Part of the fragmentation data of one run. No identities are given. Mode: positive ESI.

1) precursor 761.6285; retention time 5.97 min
184.0734	0.329
703.5722	1.000
761.6299	0.056

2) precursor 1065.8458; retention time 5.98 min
184.0717	0.036
454.8113	0.006
502.4984	0.006
666.4532	0.008
666.4818	0.028
703.5749	0.192
704.5651	0.018
714.5603	0.038
722.5508	0.020
723.0306	0.016
723.0670	0.007
725.5515	0.120
726.5366	0.005
726.5505	0.007
806.0909	0.016
1062.4464	0.009
1065.8435	1.000

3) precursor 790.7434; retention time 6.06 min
369.3512	1.000
386.3780	0.024
404.3884	0.334
703.5726	0.024
790.7387	0.026

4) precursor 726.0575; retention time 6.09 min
146.9812	0.031
502.4962	0.027
542.4896	0.776
543.4929	0.102
666.4814	1.000
667.4859	0.190
726.0533	0.074

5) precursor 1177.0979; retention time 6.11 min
369.3508	1.000
386.3770	0.038
404.3871	0.889
790.7390	0.427

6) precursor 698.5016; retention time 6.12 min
119.0855	0.233
547.3924	0.031
681.4719	1.000
698.4957	0.459

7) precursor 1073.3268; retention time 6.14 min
693.0349	0.032
722.5045	0.016
722.5547	0.201
723.0374	0.259
723.0638	0.116
723.5032	0.025
723.5219	0.053
723.5560	0.474
724.0569	0.016
865.4882	0.036
865.5303	0.040
866.4996	0.027
866.5307	0.036
1073.3341	1.000

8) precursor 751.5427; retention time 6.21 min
184.0724	0.046
568.5024	0.648
579.5325	0.666
692.4955	1.000
749.1734	0.022

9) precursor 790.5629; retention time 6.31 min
184.0735	0.231
369.3521	0.062
404.3890	0.023
526.3297	0.006
605.5496	0.256
649.5177	0.182
732.5522	0.200
790.5677	1.000

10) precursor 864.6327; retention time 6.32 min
184.0737	0.142
806.5661	1.000

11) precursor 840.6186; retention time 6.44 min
184.0733	0.163
655.5623	0.349
782.5656	1.000

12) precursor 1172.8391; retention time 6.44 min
184.0725	0.096
502.3324	0.023
720.5325	0.017
745.4726	0.051
754.5278	0.042
758.5548	0.161
758.5755	0.110
759.5656	0.129
760.5872	0.027
770.5732	0.028
780.5450	0.256
781.5406	0.076
781.5599	0.108
782.5677	0.853
783.5459	0.023
783.5732	0.085
804.5461	0.270
805.5452	0.165
806.5378	0.058
806.5627	0.043
807.5510	0.035
809.5806	0.022
828.5536	0.054
830.5795	0.038
1172.8365	1.000

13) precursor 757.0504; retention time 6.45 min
86.0960	0.023
146.9810	0.037
184.0731	1.000
185.0752	0.046
478.3246	0.025
571.4695	0.051
572.4750	0.037
575.4725	0.055
576.5012	0.028
597.4862	0.028
598.4683	0.038
628.9454	0.029
695.4680	0.030
696.4323	0.030
720.5511	0.021
721.4809	0.098
732.5411	0.206
732.5653	0.047
733.5419	0.320
754.1168	0.021
754.5297	0.335
755.5143	0.166
755.5400	0.231
757.0493	0.835

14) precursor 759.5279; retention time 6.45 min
86.0981	0.024
125.0004	0.074
184.0730	1.000
185.0762	0.426
497.3438	0.021
757.1431	0.092

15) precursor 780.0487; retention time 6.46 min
184.0731	0.740
185.0755	0.092
597.4819	0.065
721.4775	0.066
721.5618	0.034
732.5482	0.045
758.5643	0.815
759.5687	1.000
760.5718	0.367
780.0372	0.029

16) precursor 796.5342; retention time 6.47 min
125.0005	0.025
162.9562	0.060
184.0728	1.000
185.0772	0.070
369.3492	0.045
575.4935	0.061
579.5305	0.211
580.5338	0.996
655.5604	0.148
701.2700	0.039
737.4459	0.507
758.5463	0.053
758.5782	0.034
759.5665	0.060
761.5986	0.061
779.5592	0.163
780.5453	0.033
782.5389	0.024
782.5781	0.030
783.5606	0.032
783.5809	0.091
792.5823	0.030

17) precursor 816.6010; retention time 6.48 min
184.0735	0.216
631.5591	0.031
675.5327	0.040
758.5657	1.000
816.5920	0.399

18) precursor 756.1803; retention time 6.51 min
125.0016	0.025
184.0727	1.000
185.0768	0.072
186.0748	0.034
572.4700	0.029
573.4545	0.029
597.4627	0.030
721.4411	0.031
727.5511	0.027
727.5891	0.029
728.5451	0.027
732.5353	0.085
732.5608	0.077
733.5297	0.038
733.5560	0.103
734.5449	0.090
734.5685	0.040
735.5621	0.073
735.5829	0.024
736.5531	0.037
736.5774	0.046
753.5714	0.022
754.5238	0.044
754.5630	0.043

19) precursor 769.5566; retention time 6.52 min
146.9783	0.026
184.0733	0.442
185.0768	0.025
502.3319	0.031
575.4996	0.029
580.5396	0.125
597.4840	0.102
626.5247	0.028
627.5211	0.023
628.5002	0.025
628.5336	0.080
654.5399	0.025
721.4812	0.152
732.5464	0.027
758.5646	1.000
759.5605	0.050
760.5820	0.049
761.5865	0.049
762.5592	0.022
762.5852	0.021

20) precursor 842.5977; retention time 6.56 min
184.0729	0.239
657.5753	0.049
784.5813	1.000

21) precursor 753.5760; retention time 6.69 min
146.9811	0.005
184.0725	0.052
570.5195	0.143
612.5329	0.008
694.5115	0.244
731.6022	0.051
732.5511	0.007
753.5811	1.000

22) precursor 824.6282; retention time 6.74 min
184.0727	0.194
766.5715	1.000

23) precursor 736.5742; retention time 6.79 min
124.9992	0.016
184.0719	0.389
185.0752	0.183
186.0766	0.087
734.2202	0.017
736.5679	1.000

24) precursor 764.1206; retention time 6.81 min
124.9979	0.102
184.0734	1.000
185.0750	0.273
186.0775	0.133
187.0822	0.030
361.2769	0.134
378.2650	0.025
379.2764	0.042
385.2672	0.113
387.2920	0.045
390.2703	0.026
478.3411	0.047
579.4929	0.035
579.5270	0.413
609.4803	0.096
622.5399	0.032
623.5280	0.043
705.4653	0.096
716.5656	0.069
734.5634	0.367
734.6042	0.035
735.5785	0.317
736.5538	0.114
736.5895	0.070
742.5400	0.035
742.5669	0.035
745.5351	0.035
750.5320	0.059
756.5604	0.059
757.5467	0.056
758.5182	0.048
758.5625	0.103
759.5632	0.075
759.5767	0.078
760.5641	0.024
760.5920	0.080

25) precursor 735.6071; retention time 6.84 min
86.0970	0.031
124.9993	0.081
184.0717	1.000
185.0748	0.474
496.3351	0.021
497.3402	0.033
733.2178	0.088

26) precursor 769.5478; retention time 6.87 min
124.9990	0.022
184.0725	1.000
185.0754	0.163
628.5348	0.101
760.5812	0.669
761.5838	0.518
767.1308	0.022

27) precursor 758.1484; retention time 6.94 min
124.9996	0.032
184.0729	1.000
185.0758	0.040
734.5676	0.053
735.5704	0.071
736.5738	0.085
737.5728	0.055
738.5753	0.024
756.5438	0.026

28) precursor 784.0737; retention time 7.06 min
124.9998	0.030
184.0733	1.000
185.0781	0.026
600.5065	0.022
724.4949	0.031
757.5535	0.025
760.5878	0.034
761.5903	0.036
762.5863	0.038
765.6223	0.030
784.0679	0.046

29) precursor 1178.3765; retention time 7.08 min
184.0731	0.230
185.0761	0.022
734.5291	0.031
734.5640	0.132
735.5723	0.078
760.5855	0.893
761.5901	0.147
762.5674	0.022
762.5928	0.033
768.5844	0.067
782.5632	0.141
783.5710	0.057
784.5842	0.033
785.5906	0.025
786.5974	1.000
787.6034	0.169
788.6042	0.070
794.6099	0.038
808.5729	0.064
808.6029	0.055
809.5917	0.080
810.6038	0.847
811.6057	0.233
834.6033	0.065
835.6033	0.025
835.6265	0.025
836.6029	0.033
836.6311	0.053
1178.3845	0.425

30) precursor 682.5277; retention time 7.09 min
81.0693	0.020
117.0710	0.026
123.1117	0.021
131.0839	0.050
145.1032	0.035
161.1288	0.031
171.1171	0.019
175.1459	0.025
197.1339	0.051
199.1464	0.027
201.1591	0.034
203.1773	0.027
227.1747	0.022
252.2640	0.038
264.2628	0.242
287.2354	0.037
293.2225	0.108
311.2335	0.122
337.2705	0.893
361.2760	0.175
363.2808	0.037
385.2733	0.169
647.4852	0.037
647.4980	0.138
665.4987	0.197
665.5226	0.146
682.5354	1.000

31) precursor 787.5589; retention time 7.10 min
124.9995	0.054
184.0723	1.000
185.0756	0.374
785.0814	0.081

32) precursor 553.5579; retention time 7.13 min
252.2683	0.047
253.2715	0.043
264.2682	0.482
265.2714	0.514
282.2788	0.065
283.2817	0.073
505.5159	0.033
517.5146	0.133
535.5258	1.000

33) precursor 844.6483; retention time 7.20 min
184.0729	0.176
786.5994	1.000

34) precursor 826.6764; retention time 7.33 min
184.0727	0.349
185.0769	0.064
186.0771	0.033
300.2867	0.044
628.5949	0.049
646.6117	0.497
664.6191	1.000
766.4684	0.034
766.5013	0.052
766.5936	0.023
767.4786	0.028
768.5849	0.138
808.6347	0.050
808.6714	0.052
812.6170	0.044

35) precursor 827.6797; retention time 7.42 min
125.0022	0.038
184.0738	1.000
185.0765	0.045
629.6004	0.061
630.6011	0.041
646.6187	0.033
647.6227	0.267
664.6160	0.140
665.6260	0.490
767.5200	0.043
769.5860	0.137
792.6619	0.065
797.5981	0.031
810.6109	0.035
810.6671	0.099
813.6262	0.078
822.5986	0.027
822.6277	0.071
824.6031	0.054
825.6443	0.056

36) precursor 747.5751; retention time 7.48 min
124.9999	0.022
184.0731	1.000
185.0760	0.196
605.5470	0.070
606.5531	0.872
745.2170	0.037

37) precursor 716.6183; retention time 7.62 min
184.0743	0.046
295.2284	0.023
369.3508	1.000
541.4643	0.020
581.4941	0.043
601.5203	0.032
663.5718	0.024
681.5719	0.026
716.6113	0.242

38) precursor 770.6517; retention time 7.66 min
184.0733	1.000
236.2381	0.084
250.2516	0.035
572.5661	0.049
590.5851	0.198
608.5992	0.022
629.5432	0.030
711.5074	0.032
752.6385	0.442
762.5859	0.023

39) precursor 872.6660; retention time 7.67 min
184.0736	0.539
197.0764	0.025
687.6353	0.029
785.5928	0.033
785.6446	0.074
813.5550	0.059
813.6628	0.028
814.6274	1.000
842.5737	0.022

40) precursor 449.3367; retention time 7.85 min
59.0622	0.746
59.0756	0.111
419.3073	0.247
419.3287	0.028
419.8274	0.042
449.3362	1.000

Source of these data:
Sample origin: Homo sapiens
Clinical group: Coats disease
Study: Metabolomics Workbench ST000669 - GNPS - Characterization of Retinal Exudates in Coats Disease - lipid profile
Tags: Metabolomics Workbench, ST000669, MS analysis
